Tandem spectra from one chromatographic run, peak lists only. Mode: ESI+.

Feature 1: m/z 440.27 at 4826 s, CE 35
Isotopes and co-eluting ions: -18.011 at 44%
{'202.9796','0.204'; '262.1480','0.149'; '349.1529','0.259'; '360.0615','0.259'; '368.8870','0.959'; '391.4679','0.303'; '405.3183','0.408'; '422.2137','1.000'; '423.4482','0.641'}

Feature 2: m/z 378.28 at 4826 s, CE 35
{'132.9638','0.182'; '169.1581','0.170'; '242.8347','0.193'; '287.9605','0.157'; '319.2153','0.209'; '342.2701','0.155'; '342.9379','0.157'; '357.0115','0.256'; '360.1961','1.000'; '361.0566','0.853'}

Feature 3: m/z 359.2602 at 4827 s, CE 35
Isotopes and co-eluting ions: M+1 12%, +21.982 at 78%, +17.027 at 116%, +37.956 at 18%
{'172.1491','0.061'; '187.1020','0.025'; '265.2762','0.080'; '285.2178','0.023'; '296.0417','0.026'; '315.0013','0.026'; '315.9540','0.023'; '341.1953','1.000'; '344.3385','0.036'; '349.7289','0.034'}

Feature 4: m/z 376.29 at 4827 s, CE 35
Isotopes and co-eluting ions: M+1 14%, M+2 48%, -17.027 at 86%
{'137.1716','0.133'; '207.0683','0.217'; '218.2383','0.129'; '318.3649','0.144'; '327.0656','0.398'; '334.8615','0.263'; '340.6566','0.398'; '341.3440','0.940'; '358.2785','0.479'; '359.1172','1.000'}

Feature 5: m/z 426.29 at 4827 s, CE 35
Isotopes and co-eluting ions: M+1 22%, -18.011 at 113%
{'173.0543','0.091'; '255.0057','0.047'; '261.2261','0.100'; '320.9443','0.098'; '338.2737','0.061'; '352.1519','0.222'; '408.2574','1.000'}

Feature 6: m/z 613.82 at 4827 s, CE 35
{'230.8323','0.398'; '369.4169','0.620'; '440.7632','0.418'; '483.5131','0.411'; '553.6154','0.350'; '554.5381','0.378'; '559.5147','0.316'; '560.4516','0.349'; '595.4527','0.833'; '596.3526','1.000'}

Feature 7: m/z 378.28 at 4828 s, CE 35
{'137.1126','0.147'; '193.1645','0.130'; '216.1887','0.128'; '216.9145','0.146'; '235.1167','0.343'; '283.1751','0.130'; '336.9594','0.184'; '346.9680','0.259'; '360.2603','1.000'; '361.0905','0.376'}

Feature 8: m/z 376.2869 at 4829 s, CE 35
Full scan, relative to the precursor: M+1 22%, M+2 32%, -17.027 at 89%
{'121.1106','0.087'; '192.9219','0.080'; '263.1873','0.072'; '288.3455','0.077'; '309.0512','0.086'; '327.3892','0.295'; '334.9568','0.128'; '341.3222','1.000'; '359.1396','0.857'; '362.4193','0.143'}

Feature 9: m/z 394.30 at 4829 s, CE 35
{'144.1342','0.265'; '188.8668','0.316'; '258.2403','0.306'; '299.3683','0.190'; '341.1387','1.000'; '348.3694','0.208'; '349.9787','0.301'; '358.4328','0.418'; '376.4509','0.551'; '377.3329','0.703'}

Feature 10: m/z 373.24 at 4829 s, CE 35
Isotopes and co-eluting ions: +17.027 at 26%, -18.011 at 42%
{'265.2088','0.068'; '279.2074','0.207'; '282.7001','0.078'; '289.1983','0.070'; '337.3106','0.325'; '343.1921','0.154'; '355.1893','1.000'; '358.1447','0.366'; '359.2032','0.186'; '364.1111','0.074'}

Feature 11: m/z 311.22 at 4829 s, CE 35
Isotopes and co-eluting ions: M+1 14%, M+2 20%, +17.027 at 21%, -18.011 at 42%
{'138.9650','0.026'; '140.8465','0.037'; '145.0667','0.043'; '167.0362','0.030'; '198.9102','0.038'; '249.3026','0.081'; '265.2803','0.031'; '270.8601','0.038'; '275.0808','0.039'; '293.1241','1.000'}

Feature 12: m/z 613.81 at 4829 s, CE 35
{'416.0502','0.295'; '432.8494','0.524'; '457.0508','0.678'; '528.6641','1.000'; '545.5587','0.391'; '570.2963','0.294'; '571.4208','0.286'; '577.7015','0.636'; '578.3907','0.552'; '610.8676','0.315'}

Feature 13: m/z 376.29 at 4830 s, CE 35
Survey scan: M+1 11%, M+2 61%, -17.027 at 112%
{'160.9433','0.109'; '183.0592','0.119'; '291.3306','0.111'; '326.6602','0.118'; '331.3739','0.156'; '341.3282','1.000'; '345.9286','0.147'; '358.2279','0.714'; '358.9148','0.587'; '367.8595','0.111'}

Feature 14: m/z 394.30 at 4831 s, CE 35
{'133.0833','0.315'; '146.8675','0.240'; '211.2672','0.447'; '211.9996','0.298'; '225.0303','0.240'; '235.9252','0.348'; '272.3159','0.297'; '341.3696','1.000'; '352.9930','0.298'; '367.0466','0.340'}

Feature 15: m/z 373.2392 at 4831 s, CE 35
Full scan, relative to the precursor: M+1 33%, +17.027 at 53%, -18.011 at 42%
{'173.0149','0.145'; '271.1815','0.163'; '279.3436','0.474'; '281.3520','0.256'; '284.3190','0.149'; '337.2032','0.196'; '343.1104','0.366'; '354.7125','0.191'; '355.3842','0.903'; '358.1926','1.000'}

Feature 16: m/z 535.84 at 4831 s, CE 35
{'263.0603','0.385'; '312.9867','0.281'; '362.2766','1.000'; '399.8073','0.343'; '446.2287','0.437'; '475.6537','0.716'; '482.2250','0.335'; '508.2979','0.536'; '517.8535','0.454'; '518.4706','0.283'}

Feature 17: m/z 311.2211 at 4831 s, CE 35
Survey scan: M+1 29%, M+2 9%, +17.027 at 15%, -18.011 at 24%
{'195.0558','0.021'; '237.2331','0.025'; '239.2716','0.032'; '251.2977','0.020'; '253.1648','0.064'; '275.1460','0.125'; '293.2648','1.000'}

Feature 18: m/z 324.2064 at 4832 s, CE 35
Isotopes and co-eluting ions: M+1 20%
{'212.1752','0.025'; '268.2089','1.000'}

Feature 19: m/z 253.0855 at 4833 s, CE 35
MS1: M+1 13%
{'146.9530','0.140'; '151.0293','0.467'; '152.1014','0.131'; '174.1233','0.138'; '188.9486','0.127'; '193.1871','0.128'; '210.9384','0.151'; '216.8465','0.412'; '234.1725','0.166'; '235.1699','1.000'}

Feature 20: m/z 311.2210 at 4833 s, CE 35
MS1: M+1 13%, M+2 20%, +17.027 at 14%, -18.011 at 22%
{'181.1299','0.024'; '197.0404','0.043'; '210.9302','0.032'; '223.1277','0.031'; '241.1160','0.026'; '251.2804','0.037'; '252.9643','0.033'; '265.2422','0.078'; '275.1189','0.114'; '293.1582','1.000'}

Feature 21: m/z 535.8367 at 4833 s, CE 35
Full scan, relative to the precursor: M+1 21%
{'263.2120','0.268'; '293.1859','0.226'; '358.2040','0.234'; '391.2871','0.293'; '456.9667','0.305'; '463.6613','0.310'; '487.0599','0.637'; '489.1011','0.202'; '491.3075','0.411'; '517.3450','1.000'}

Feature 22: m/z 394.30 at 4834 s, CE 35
{'310.6710','0.219'; '323.3027','0.389'; '334.1184','0.198'; '341.3145','0.839'; '342.1923','0.250'; '345.1083','0.267'; '358.6922','0.360'; '375.8871','1.000'; '377.3258','0.767'; '385.0837','0.178'}

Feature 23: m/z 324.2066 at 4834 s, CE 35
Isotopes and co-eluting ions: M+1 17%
{'212.0573','0.032'; '268.2141','1.000'}

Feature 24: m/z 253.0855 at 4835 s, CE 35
{'151.0786','0.670'; '161.1871','0.164'; '169.2054','0.170'; '178.9604','0.232'; '211.2209','0.114'; '217.1891','0.145'; '223.1946','0.124'; '225.2665','0.507'; '234.2420','0.203'; '235.1442','1.000'}

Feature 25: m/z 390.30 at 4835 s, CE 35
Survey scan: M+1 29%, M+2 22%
{'323.2148','0.032'; '341.3161','1.000'; '355.3172','0.050'; '359.1183','0.183'; '372.2409','0.036'}

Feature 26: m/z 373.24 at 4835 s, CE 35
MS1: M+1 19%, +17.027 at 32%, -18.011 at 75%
{'265.2521','0.188'; '279.3116','0.245'; '281.2758','0.281'; '283.2235','0.095'; '327.3407','0.180'; '337.2694','0.118'; '343.0785','0.165'; '355.2076','1.000'; '358.0472','0.297'; '364.2758','0.085'}

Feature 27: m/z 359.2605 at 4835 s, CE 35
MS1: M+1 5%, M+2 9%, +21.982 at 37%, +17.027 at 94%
{'154.8994','0.101'; '181.1719','0.119'; '234.9737','0.112'; '251.2724','0.288'; '252.2661','0.161'; '275.2159','0.210'; '310.9634','0.228'; '329.0140','0.106'; '342.2733','1.000'; '343.1247','0.364'}

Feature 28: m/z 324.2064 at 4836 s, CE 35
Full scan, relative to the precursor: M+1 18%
{'212.0983','0.033'; '268.2086','1.000'}

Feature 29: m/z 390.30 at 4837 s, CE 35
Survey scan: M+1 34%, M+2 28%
{'341.2248','1.000'; '355.2398','0.086'; '359.1632','0.140'; '372.3838','0.024'}

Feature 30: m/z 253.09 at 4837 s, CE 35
{'151.0482','0.676'; '154.9694','0.099'; '197.1424','0.179'; '207.0315','0.082'; '211.0979','0.099'; '217.1581','0.340'; '225.2238','0.243'; '234.2845','0.143'; '235.1532','1.000'; '238.0580','0.141'}

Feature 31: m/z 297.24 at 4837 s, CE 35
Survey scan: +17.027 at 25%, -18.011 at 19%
{'197.0143','0.046'; '221.0692','0.023'; '237.2298','0.047'; '239.2046','0.068'; '242.9984','0.124'; '251.2586','0.021'; '260.9968','0.113'; '269.1966','0.028'; '279.2623','1.000'; '288.3320','0.021'}

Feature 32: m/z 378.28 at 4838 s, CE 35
{'138.9745','0.286'; '141.0545','0.209'; '145.1053','0.311'; '165.0530','0.243'; '289.0151','0.189'; '329.0742','0.229'; '342.8241','0.380'; '346.9820','0.195'; '360.1524','1.000'; '361.1180','0.660'}

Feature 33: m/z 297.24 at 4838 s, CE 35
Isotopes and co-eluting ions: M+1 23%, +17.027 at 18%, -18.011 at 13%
{'139.0689','0.021'; '196.9904','0.037'; '211.0197','0.034'; '224.8754','0.055'; '237.1820','0.038'; '239.1505','0.078'; '243.1318','0.107'; '256.1448','0.021'; '261.0811','0.146'; '279.1617','1.000'}

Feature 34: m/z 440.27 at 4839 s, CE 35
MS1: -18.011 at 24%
{'197.0211','0.276'; '206.9233','0.364'; '309.3148','0.259'; '349.7394','0.273'; '353.3565','0.361'; '367.0837','0.265'; '393.9961','0.591'; '405.2710','0.420'; '422.2083','1.000'; '431.4847','0.555'}

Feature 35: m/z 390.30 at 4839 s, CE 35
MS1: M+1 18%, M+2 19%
{'340.6826','0.050'; '341.3794','1.000'; '355.1420','0.076'; '359.0724','0.135'; '372.1911','0.029'; '373.1124','0.039'}

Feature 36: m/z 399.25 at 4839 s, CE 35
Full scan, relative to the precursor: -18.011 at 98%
{'204.9903','0.153'; '228.2191','0.157'; '297.2444','0.205'; '310.3298','0.568'; '311.3187','0.465'; '325.3375','0.194'; '363.2820','0.211'; '367.1845','0.157'; '381.4164','1.000'; '382.4718','0.135'}

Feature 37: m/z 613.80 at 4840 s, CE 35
{'209.1173','0.292'; '334.1074','0.294'; '420.2249','0.376'; '443.0554','0.261'; '481.3917','0.337'; '499.8682','0.461'; '514.5541','0.216'; '578.0324','0.634'; '595.3225','0.693'; '596.3809','1.000'}

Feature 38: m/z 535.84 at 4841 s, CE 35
{'287.1887','0.239'; '371.2334','0.187'; '454.2372','0.177'; '479.0079','0.224'; '485.7234','0.291'; '494.2668','0.296'; '499.5212','0.222'; '517.4393','1.000'; '518.3069','0.431'; '519.3718','0.273'}

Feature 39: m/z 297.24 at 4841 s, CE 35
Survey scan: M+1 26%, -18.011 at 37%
{'148.9990','0.036'; '152.8874','0.057'; '183.1687','0.034'; '211.1917','0.037'; '219.1649','0.059'; '225.1345','0.069'; '239.1944','0.068'; '242.9963','0.138'; '260.9200','0.094'; '279.2043','1.000'}

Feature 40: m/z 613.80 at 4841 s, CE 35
{'314.1784','0.367'; '381.3073','0.174'; '456.8799','0.198'; '479.8987','1.000'; '483.3372','0.240'; '541.2461','0.235'; '577.0019','0.240'; '595.4649','0.174'; '596.2244','0.226'; '609.6182','0.316'}

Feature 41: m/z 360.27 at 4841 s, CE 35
{'165.0356','0.091'; '193.0544','0.093'; '266.2700','0.159'; '275.1270','0.134'; '293.3560','0.190'; '307.1442','0.126'; '324.9615','0.234'; '329.1493','0.103'; '342.2453','1.000'; '343.4108','0.172'}

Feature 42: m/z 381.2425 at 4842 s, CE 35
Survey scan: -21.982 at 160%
{'193.0963','0.029'; '203.1651','0.035'; '252.9875','0.041'; '254.0323','0.024'; '279.1784','0.024'; '321.3735','0.052'; '337.4138','0.044'; '362.7403','0.046'; '363.3769','1.000'; '364.3501','0.056'}

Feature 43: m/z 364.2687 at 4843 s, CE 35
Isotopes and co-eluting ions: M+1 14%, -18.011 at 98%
{'173.1181','0.272'; '175.0526','0.158'; '198.8959','0.166'; '202.9089','0.126'; '274.0538','0.441'; '315.2563','0.196'; '328.6577','1.000'; '333.1632','0.123'; '346.2027','0.567'; '347.1841','0.550'}

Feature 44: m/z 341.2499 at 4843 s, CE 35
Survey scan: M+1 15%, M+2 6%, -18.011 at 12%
{'247.1492','0.022'; '307.3019','0.048'; '325.3374','1.000'}

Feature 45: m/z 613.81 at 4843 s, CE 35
{'329.0137','0.260'; '332.9242','0.141'; '441.4596','0.214'; '489.6760','0.139'; '498.5223','0.220'; '540.5487','0.193'; '550.5225','0.169'; '577.1119','0.205'; '595.1287','0.322'; '596.3571','1.000'}

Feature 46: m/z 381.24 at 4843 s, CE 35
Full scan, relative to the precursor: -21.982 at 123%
{'183.7858','0.027'; '250.9029','0.028'; '255.2761','0.041'; '286.7303','0.048'; '291.0406','0.027'; '321.2771','0.091'; '323.0112','0.025'; '339.1432','0.024'; '363.3612','1.000'; '372.3253','0.077'}

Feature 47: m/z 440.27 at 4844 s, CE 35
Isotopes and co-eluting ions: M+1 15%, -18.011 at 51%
{'142.8499','0.120'; '159.1492','0.072'; '271.1005','0.061'; '360.0943','0.182'; '380.3136','0.264'; '384.0547','0.205'; '386.7810','0.084'; '404.2964','0.072'; '421.9855','1.000'; '423.1361','0.264'}

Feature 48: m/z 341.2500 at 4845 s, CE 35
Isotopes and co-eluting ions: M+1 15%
{'161.0275','0.023'; '247.2377','0.034'; '305.2149','0.029'; '323.2859','1.000'}

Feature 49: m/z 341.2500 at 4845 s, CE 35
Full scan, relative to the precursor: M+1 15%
{'307.3327','0.070'; '325.2114','1.000'}

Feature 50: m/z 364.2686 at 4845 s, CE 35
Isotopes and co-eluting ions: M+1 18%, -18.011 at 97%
{'104.9362','0.544'; '113.1125','0.688'; '170.9992','0.215'; '193.0842','0.230'; '277.1713','0.464'; '295.1304','0.745'; '304.1761','0.376'; '318.6950','0.504'; '328.9292','0.878'; '346.0882','1.000'}

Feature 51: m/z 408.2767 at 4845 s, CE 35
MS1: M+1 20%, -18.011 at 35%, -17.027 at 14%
{'184.9915','0.139'; '265.2779','0.180'; '318.8547','0.410'; '337.2480','0.119'; '341.2372','1.000'; '359.2869','0.148'; '364.3179','0.199'; '371.6973','0.116'; '390.2401','0.605'; '390.9859','0.482'}

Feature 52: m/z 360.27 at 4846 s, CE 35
{'165.1163','0.092'; '179.1487','0.144'; '235.0298','0.081'; '275.2280','0.128'; '289.2915','0.094'; '293.1913','0.178'; '310.9681','0.175'; '324.9709','0.130'; '342.1714','1.000'; '343.1241','0.303'}

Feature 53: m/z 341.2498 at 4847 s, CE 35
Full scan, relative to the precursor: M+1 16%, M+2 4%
{'121.0924','0.022'; '147.0466','0.024'; '169.1709','0.022'; '247.2998','0.053'; '323.3590','1.000'}

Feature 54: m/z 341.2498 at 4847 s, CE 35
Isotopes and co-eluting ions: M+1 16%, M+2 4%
{'307.2953','0.046'; '325.2210','1.000'}

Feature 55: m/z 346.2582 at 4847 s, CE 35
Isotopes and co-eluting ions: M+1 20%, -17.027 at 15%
{'110.9978','0.195'; '141.0275','0.266'; '253.0713','0.418'; '275.0910','0.482'; '293.1514','0.462'; '297.1773','0.333'; '309.7329','0.309'; '315.1214','0.261'; '327.9982','1.000'; '329.1213','0.834'}

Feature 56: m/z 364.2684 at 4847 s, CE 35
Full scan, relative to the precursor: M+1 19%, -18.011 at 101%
{'151.1068','0.180'; '159.1684','0.358'; '190.2350','0.204'; '191.0395','0.212'; '203.0723','0.539'; '237.1165','0.156'; '264.0718','0.233'; '329.0179','0.234'; '345.7949','1.000'; '346.7616','0.405'}

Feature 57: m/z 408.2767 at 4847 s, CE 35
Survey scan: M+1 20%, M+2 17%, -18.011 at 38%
{'162.8445','0.097'; '171.1713','0.128'; '221.0393','0.111'; '283.3477','0.124'; '319.1100','0.240'; '323.3171','0.127'; '341.4118','0.580'; '373.0137','0.236'; '385.2320','0.091'; '390.3683','1.000'}

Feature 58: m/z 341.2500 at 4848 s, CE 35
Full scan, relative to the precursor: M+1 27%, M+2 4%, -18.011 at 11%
{'135.1362','0.031'; '147.1219','0.021'; '245.2091','0.022'; '247.2333','0.033'; '305.3473','0.031'; '323.2686','1.000'}

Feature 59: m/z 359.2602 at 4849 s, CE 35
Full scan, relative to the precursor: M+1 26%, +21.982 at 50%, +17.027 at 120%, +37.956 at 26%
{'247.2207','0.055'; '251.2957','0.251'; '269.1549','0.036'; '315.2340','0.035'; '317.3959','0.023'; '318.0544','0.025'; '323.2544','0.023'; '341.1898','1.000'}

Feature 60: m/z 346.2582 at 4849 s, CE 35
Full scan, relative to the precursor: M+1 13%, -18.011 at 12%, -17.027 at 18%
{'198.9592','0.538'; '209.0259','0.314'; '211.0598','0.335'; '235.2245','0.526'; '241.0325','0.265'; '275.2543','0.298'; '293.3571','0.427'; '315.1759','0.490'; '328.2403','1.000'; '329.0721','0.731'}

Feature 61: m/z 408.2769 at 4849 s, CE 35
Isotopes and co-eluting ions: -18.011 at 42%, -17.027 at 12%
{'213.1962','0.206'; '257.1960','0.115'; '265.2057','0.106'; '318.8121','0.143'; '323.2526','0.486'; '341.4073','0.720'; '372.7653','0.167'; '384.4128','0.120'; '390.2357','1.000'; '391.1793','0.176'}

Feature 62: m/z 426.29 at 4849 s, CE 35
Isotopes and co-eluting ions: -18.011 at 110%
{'227.1815','0.217'; '256.1306','0.100'; '283.2443','0.097'; '323.8289','0.231'; '383.2512','0.115'; '384.8141','0.123'; '400.0770','0.205'; '404.7423','0.123'; '408.2029','1.000'; '417.1053','0.194'}

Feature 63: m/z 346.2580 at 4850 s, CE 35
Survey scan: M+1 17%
{'209.1141','0.115'; '211.0728','0.103'; '253.1719','0.164'; '293.2496','0.209'; '297.0842','0.272'; '310.2159','0.196'; '310.8929','0.385'; '315.2491','0.110'; '328.0927','1.000'; '329.1889','0.272'}

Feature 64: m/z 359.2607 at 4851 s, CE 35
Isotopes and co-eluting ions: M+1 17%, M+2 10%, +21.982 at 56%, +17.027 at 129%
{'211.0645','0.025'; '251.2029','0.258'; '265.2219','0.085'; '313.0399','0.039'; '315.3280','0.049'; '326.2978','0.028'; '341.2140','1.000'}

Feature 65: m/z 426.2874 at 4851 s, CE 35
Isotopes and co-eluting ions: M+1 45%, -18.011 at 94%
{'242.1260','0.121'; '340.2889','0.161'; '365.1957','0.086'; '377.6510','0.117'; '379.8831','0.268'; '385.1997','0.455'; '391.0743','0.119'; '396.9316','0.222'; '408.2621','1.000'; '409.4232','0.165'}

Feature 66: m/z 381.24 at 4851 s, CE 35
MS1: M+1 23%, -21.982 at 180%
{'208.9205','0.039'; '291.0482','0.036'; '307.3652','0.037'; '311.2135','0.021'; '333.3165','0.023'; '337.2770','0.021'; '353.0761','0.021'; '358.2572','0.037'; '363.3549','1.000'}

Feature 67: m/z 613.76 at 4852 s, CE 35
{'235.1299','0.145'; '425.1805','0.132'; '439.2640','0.165'; '482.2896','0.130'; '505.1335','0.242'; '543.2931','0.574'; '554.6993','0.171'; '576.7533','0.090'; '594.9670','1.000'; '596.0278','0.760'}

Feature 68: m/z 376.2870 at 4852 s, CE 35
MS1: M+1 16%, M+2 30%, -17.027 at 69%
{'150.9189','0.130'; '211.0776','0.122'; '247.0258','0.164'; '280.2984','0.168'; '328.3432','0.159'; '335.0688','0.128'; '341.1074','1.000'; '345.1003','0.133'; '358.0571','0.623'; '359.0194','0.747'}

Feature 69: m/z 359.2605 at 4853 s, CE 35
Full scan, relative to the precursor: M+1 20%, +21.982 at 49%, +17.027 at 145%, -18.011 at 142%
{'251.2419','0.206'; '265.1407','0.059'; '295.2361','0.021'; '310.2770','0.020'; '315.3339','0.048'; '323.3743','0.031'; '337.7739','0.022'; '340.7300','0.103'; '341.3492','1.000'}

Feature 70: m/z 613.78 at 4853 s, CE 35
{'359.3659','0.511'; '380.9781','0.272'; '476.5290','0.133'; '515.3470','1.000'; '523.1658','0.108'; '539.3321','0.153'; '541.1599','0.226'; '579.6683','0.394'; '595.3229','0.547'; '596.2793','0.553'}

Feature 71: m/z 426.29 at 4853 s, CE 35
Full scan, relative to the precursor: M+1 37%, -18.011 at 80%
{'186.1695','0.271'; '189.1775','0.213'; '237.0642','0.178'; '341.2993','0.199'; '365.2329','0.182'; '383.1974','0.200'; '385.2286','0.874'; '395.1154','0.434'; '408.1301','1.000'; '408.9886','0.511'}

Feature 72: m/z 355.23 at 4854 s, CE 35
{'209.2583','0.038'; '225.0851','0.071'; '261.3028','0.027'; '289.1459','0.028'; '295.1596','0.049'; '310.6609','0.027'; '313.8009','0.945'; '331.6993','0.122'; '337.2866','1.000'; '340.9141','0.046'}

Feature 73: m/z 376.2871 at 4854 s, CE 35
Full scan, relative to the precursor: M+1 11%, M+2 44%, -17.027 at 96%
{'226.9775','0.385'; '239.1024','0.180'; '316.0175','0.186'; '327.4044','0.241'; '341.3058','0.768'; '346.0503','0.288'; '351.8819','0.139'; '353.2945','0.168'; '357.8849','0.321'; '359.0629','1.000'}

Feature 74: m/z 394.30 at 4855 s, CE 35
{'192.1776','0.256'; '211.1469','0.240'; '268.3164','0.230'; '325.8008','0.574'; '353.0433','0.340'; '358.7488','0.438'; '364.0734','0.297'; '366.2426','0.406'; '376.1361','1.000'; '377.1099','0.443'}

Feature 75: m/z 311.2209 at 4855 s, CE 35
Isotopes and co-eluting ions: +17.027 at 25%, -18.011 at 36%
{'182.9817','0.022'; '195.2229','0.022'; '211.2422','0.061'; '253.1386','0.040'; '265.1725','0.033'; '275.2444','0.138'; '283.0039','0.038'; '293.2501','1.000'}

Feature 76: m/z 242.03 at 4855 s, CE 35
{'139.1147','0.038'; '142.0963','0.053'; '196.1536','0.041'; '199.0176','0.055'; '200.9564','1.000'; '214.1671','0.055'; '219.0214','0.047'; '223.1743','0.135'; '224.0748','0.119'; '224.9386','0.059'}

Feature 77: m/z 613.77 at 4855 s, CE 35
{'229.0163','0.227'; '316.9863','0.169'; '481.9853','0.243'; '485.4835','0.143'; '488.7618','0.178'; '538.2695','0.394'; '581.1364','0.195'; '595.2386','0.702'; '596.2893','1.000'; '612.1619','0.383'}

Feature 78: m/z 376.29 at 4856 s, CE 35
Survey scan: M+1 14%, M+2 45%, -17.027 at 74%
{'154.8995','0.090'; '167.0416','0.161'; '173.2072','0.107'; '286.0869','0.100'; '291.2134','0.151'; '327.1899','0.394'; '341.2838','1.000'; '345.2310','0.147'; '358.2601','0.659'; '359.1653','0.687'}

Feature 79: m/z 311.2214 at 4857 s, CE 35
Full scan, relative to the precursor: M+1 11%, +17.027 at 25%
{'183.1216','0.023'; '209.1467','0.026'; '211.1420','0.029'; '237.2546','0.028'; '253.2442','0.055'; '265.1877','0.037'; '275.2111','0.121'; '282.7212','0.028'; '290.0611','0.026'; '293.1373','1.000'}

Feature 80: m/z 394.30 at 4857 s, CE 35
{'173.1462','0.446'; '256.0181','0.191'; '309.1019','0.337'; '327.2324','0.208'; '341.1372','0.340'; '345.0013','0.279'; '349.3673','0.340'; '353.4013','0.291'; '376.1660','1.000'; '377.2745','0.962'}

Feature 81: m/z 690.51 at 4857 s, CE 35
{'257.1469','0.283'; '335.1406','1.000'; '510.2136','0.325'; '618.3983','0.176'; '635.9274','0.129'; '646.9512','0.143'; '654.2868','0.143'; '658.6710','0.419'; '659.7695','0.117'; '672.8472','0.148'}

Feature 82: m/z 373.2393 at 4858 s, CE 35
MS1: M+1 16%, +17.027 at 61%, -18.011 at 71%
{'173.0020','0.072'; '279.2457','0.313'; '281.2118','0.151'; '283.2036','0.120'; '313.1623','0.088'; '337.1916','0.162'; '343.2209','0.166'; '355.2005','1.000'; '356.3089','0.076'; '358.1483','0.257'}

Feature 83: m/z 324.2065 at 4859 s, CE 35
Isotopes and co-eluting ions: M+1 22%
{'268.2371','1.000'; '306.2875','0.021'}

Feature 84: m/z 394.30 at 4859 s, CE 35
{'167.0058','0.220'; '257.0849','0.434'; '271.2555','0.134'; '313.3521','0.305'; '323.2100','0.132'; '327.4003','0.151'; '341.4097','0.553'; '344.8242','0.174'; '376.2876','1.000'; '377.2167','0.589'}

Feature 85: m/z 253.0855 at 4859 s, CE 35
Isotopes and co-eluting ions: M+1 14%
{'129.1344','0.074'; '150.9921','0.442'; '179.1485','0.148'; '182.9543','0.068'; '193.0919','0.119'; '207.0038','0.183'; '217.1863','0.156'; '225.1127','0.190'; '234.9873','1.000'; '238.0632','0.097'}

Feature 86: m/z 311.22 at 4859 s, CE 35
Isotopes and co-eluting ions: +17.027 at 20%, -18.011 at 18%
{'124.9789','0.028'; '139.0662','0.029'; '209.1818','0.039'; '237.1821','0.033'; '239.3039','0.045'; '241.1916','0.029'; '253.1848','0.081'; '255.1704','0.035'; '275.2454','0.118'; '293.2116','1.000'}

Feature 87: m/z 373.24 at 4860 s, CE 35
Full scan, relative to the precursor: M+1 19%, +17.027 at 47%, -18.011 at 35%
{'265.3095','0.082'; '279.3106','0.313'; '281.1807','0.068'; '311.2674','0.059'; '327.3864','0.075'; '330.8008','0.070'; '337.1667','0.102'; '343.0272','0.130'; '355.1797','1.000'; '358.1474','0.323'}

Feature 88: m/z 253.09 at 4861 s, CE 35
{'151.0095','0.625'; '169.2142','0.080'; '183.0624','0.061'; '195.1523','0.099'; '196.9652','0.095'; '198.8887','0.064'; '207.0690','0.130'; '217.1536','0.272'; '235.1701','1.000'; '238.0003','0.077'}

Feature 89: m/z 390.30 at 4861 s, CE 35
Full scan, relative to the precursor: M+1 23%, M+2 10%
{'341.2961','1.000'; '355.1090','0.040'; '359.0546','0.069'}

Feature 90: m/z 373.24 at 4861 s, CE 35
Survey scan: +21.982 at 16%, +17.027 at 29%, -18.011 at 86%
{'265.1953','0.123'; '279.2245','0.281'; '281.2296','0.279'; '283.2322','0.082'; '312.3481','0.071'; '327.0542','0.072'; '337.2325','0.174'; '355.2766','1.000'; '358.2508','0.199'; '359.2993','0.102'}

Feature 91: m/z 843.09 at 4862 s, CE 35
{'403.4138','0.589'; '426.3854','0.693'; '448.2146','0.540'; '712.9326','0.309'; '796.4330','0.454'; '824.8076','0.633'; '825.7241','0.316'; '831.0374','1.000'}

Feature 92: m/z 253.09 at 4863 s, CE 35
{'151.0834','0.704'; '176.8660','0.084'; '189.0020','0.129'; '193.1205','0.208'; '197.0794','0.147'; '199.2460','0.081'; '217.1158','0.271'; '225.2090','0.329'; '235.0905','1.000'; '238.1473','0.121'}

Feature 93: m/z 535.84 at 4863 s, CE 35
{'317.3718','0.267'; '343.2021','0.245'; '370.8160','0.273'; '419.4119','0.611'; '445.1154','0.234'; '494.4969','0.235'; '497.3035','0.346'; '504.2376','0.445'; '517.5841','1.000'; '518.4299','0.974'}

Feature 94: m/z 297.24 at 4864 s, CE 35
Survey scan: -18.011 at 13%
{'110.9449','0.026'; '132.8246','0.026'; '196.9466','0.065'; '207.2586','0.032'; '211.1519','0.039'; '225.0916','0.060'; '239.0494','0.073'; '243.0817','0.137'; '261.0242','0.057'; '279.2893','1.000'}

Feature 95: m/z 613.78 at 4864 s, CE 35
{'239.0253','0.170'; '307.1261','0.150'; '351.9764','0.122'; '388.3118','0.248'; '433.4333','0.143'; '451.7236','0.090'; '562.1611','0.251'; '565.4297','0.113'; '583.1506','0.094'; '596.3377','1.000'}

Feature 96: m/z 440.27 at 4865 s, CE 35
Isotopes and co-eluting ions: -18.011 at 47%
{'309.6821','0.107'; '315.2182','0.098'; '327.2305','0.115'; '341.1339','0.087'; '357.1519','0.082'; '381.4299','0.111'; '383.8817','0.255'; '404.7693','0.250'; '422.1028','1.000'; '422.9128','0.190'}

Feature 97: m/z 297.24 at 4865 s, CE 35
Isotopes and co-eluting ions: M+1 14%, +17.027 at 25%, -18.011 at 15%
{'197.1362','0.041'; '215.1082','0.025'; '237.0967','0.032'; '239.1307','0.057'; '243.0917','0.123'; '251.1873','0.066'; '253.1956','0.023'; '261.0362','0.140'; '279.2164','1.000'; '288.6937','0.026'}

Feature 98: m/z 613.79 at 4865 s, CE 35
{'281.7708','0.130'; '350.7216','0.169'; '363.2851','0.218'; '465.5199','0.148'; '567.9865','0.178'; '575.9827','0.170'; '584.7578','0.246'; '595.2282','1.000'; '596.3479','0.220'; '604.4627','0.334'}

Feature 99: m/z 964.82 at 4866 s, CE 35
{'763.2881','1.000'; '780.4291','0.219'; '946.5803','0.602'}

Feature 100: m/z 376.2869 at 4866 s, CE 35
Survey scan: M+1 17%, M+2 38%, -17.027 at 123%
{'137.1544','0.109'; '149.1095','0.136'; '217.0009','0.146'; '291.3279','0.113'; '328.9307','0.157'; '332.1434','0.137'; '342.4084','0.354'; '347.1346','0.093'; '360.2537','0.502'; '361.2076','1.000'}

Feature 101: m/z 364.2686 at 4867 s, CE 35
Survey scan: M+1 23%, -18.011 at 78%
{'113.0436','0.276'; '119.1463','0.295'; '143.0557','0.257'; '185.0829','0.250'; '283.0776','0.258'; '305.0822','0.868'; '328.9606','0.356'; '345.9224','0.860'; '347.2143','1.000'; '352.0798','0.281'}

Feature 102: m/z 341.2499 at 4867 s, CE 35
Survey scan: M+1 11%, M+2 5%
{'307.2536','0.079'; '325.2333','1.000'}

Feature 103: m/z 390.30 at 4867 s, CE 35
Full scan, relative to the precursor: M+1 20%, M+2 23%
{'341.2698','1.000'; '359.2505','0.117'; '372.3631','0.057'; '373.1987','0.033'}

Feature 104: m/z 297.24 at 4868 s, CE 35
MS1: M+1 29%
{'139.0612','0.028'; '207.0630','0.029'; '239.1136','0.070'; '242.9807','0.147'; '251.1964','0.033'; '261.1198','0.116'; '279.0932','1.000'; '288.7012','0.024'}

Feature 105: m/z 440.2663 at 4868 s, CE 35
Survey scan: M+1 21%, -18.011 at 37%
{'163.2014','0.130'; '267.1191','0.204'; '335.2733','0.120'; '341.3232','0.168'; '373.1668','0.141'; '375.6895','0.138'; '380.3850','0.221'; '409.7187','0.185'; '422.3146','1.000'; '423.3724','0.293'}

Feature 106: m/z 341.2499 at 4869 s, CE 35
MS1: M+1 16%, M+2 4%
{'247.2889','0.056'; '305.2619','0.039'; '323.2549','1.000'}

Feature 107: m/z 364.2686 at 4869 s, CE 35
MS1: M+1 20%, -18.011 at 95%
{'151.0042','0.169'; '169.0539','0.232'; '203.0010','0.291'; '274.0491','0.146'; '305.1128','0.434'; '328.1264','0.142'; '328.9562','0.176'; '332.8921','0.152'; '346.1798','1.000'; '347.2251','0.728'}

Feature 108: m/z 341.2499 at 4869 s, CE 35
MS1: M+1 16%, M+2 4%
{'294.2599','0.021'; '307.1094','0.055'; '325.2597','1.000'}

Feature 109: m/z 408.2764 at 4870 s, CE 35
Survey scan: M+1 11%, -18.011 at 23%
{'239.2379','0.110'; '265.1807','0.173'; '323.3786','0.188'; '341.2456','1.000'; '359.1006','0.262'; '362.3445','0.170'; '373.1079','0.200'; '390.0489','0.324'; '390.7563','0.732'; '391.4570','0.197'}

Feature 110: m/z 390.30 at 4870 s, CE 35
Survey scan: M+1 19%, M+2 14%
{'341.2409','1.000'; '355.1812','0.030'; '359.0737','0.088'; '372.3169','0.039'; '373.3120','0.037'}

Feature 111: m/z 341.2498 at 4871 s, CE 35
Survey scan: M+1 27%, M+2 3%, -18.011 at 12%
{'305.2932','0.022'; '323.2867','1.000'}

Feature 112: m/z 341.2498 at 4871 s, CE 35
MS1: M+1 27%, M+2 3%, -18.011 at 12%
{'199.0304','0.024'; '247.2709','0.069'; '253.0741','0.022'; '325.2961','1.000'}

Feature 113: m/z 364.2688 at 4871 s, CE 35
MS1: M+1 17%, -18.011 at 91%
{'150.9857','0.092'; '253.0685','0.078'; '256.1450','0.093'; '274.1289','0.086'; '279.1465','0.163'; '296.9967','0.133'; '305.0078','0.310'; '315.0153','0.100'; '346.0175','1.000'; '347.0071','0.736'}

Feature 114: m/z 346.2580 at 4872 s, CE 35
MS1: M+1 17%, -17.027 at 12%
{'191.1846','0.156'; '253.2281','0.160'; '275.0474','0.375'; '300.2122','0.134'; '310.2625','0.341'; '311.1470','0.248'; '314.9611','0.139'; '327.3118','0.234'; '328.1614','0.792'; '329.0134','1.000'}

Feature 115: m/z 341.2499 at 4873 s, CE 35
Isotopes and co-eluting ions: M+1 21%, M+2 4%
{'245.0269','0.021'; '323.3332','1.000'}

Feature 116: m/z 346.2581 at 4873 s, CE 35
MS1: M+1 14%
{'199.1180','0.150'; '201.0915','0.139'; '237.2603','0.145'; '265.2478','0.132'; '275.2592','0.335'; '293.2340','0.281'; '310.7601','0.296'; '314.8246','0.416'; '328.1752','1.000'; '329.0122','0.529'}

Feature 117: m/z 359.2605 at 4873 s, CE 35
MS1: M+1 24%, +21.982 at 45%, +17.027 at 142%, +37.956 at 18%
{'265.3129','0.068'; '269.2988','0.022'; '318.0121','0.021'; '323.2448','0.048'; '341.3307','1.000'; '342.2888','0.024'}

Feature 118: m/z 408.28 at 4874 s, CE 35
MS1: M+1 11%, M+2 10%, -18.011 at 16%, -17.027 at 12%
{'145.0856','0.158'; '160.8948','0.204'; '240.9385','0.364'; '276.7022','0.090'; '282.7722','0.151'; '329.2857','0.252'; '341.3526','0.969'; '354.8860','0.373'; '390.1652','1.000'}

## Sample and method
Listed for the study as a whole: food metagenome, blank sample
MS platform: LTQ-FT (Thermo Fisher Scientific)
Sample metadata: organism: food metagenome; food: Lactic acid bacteria beverages
Project: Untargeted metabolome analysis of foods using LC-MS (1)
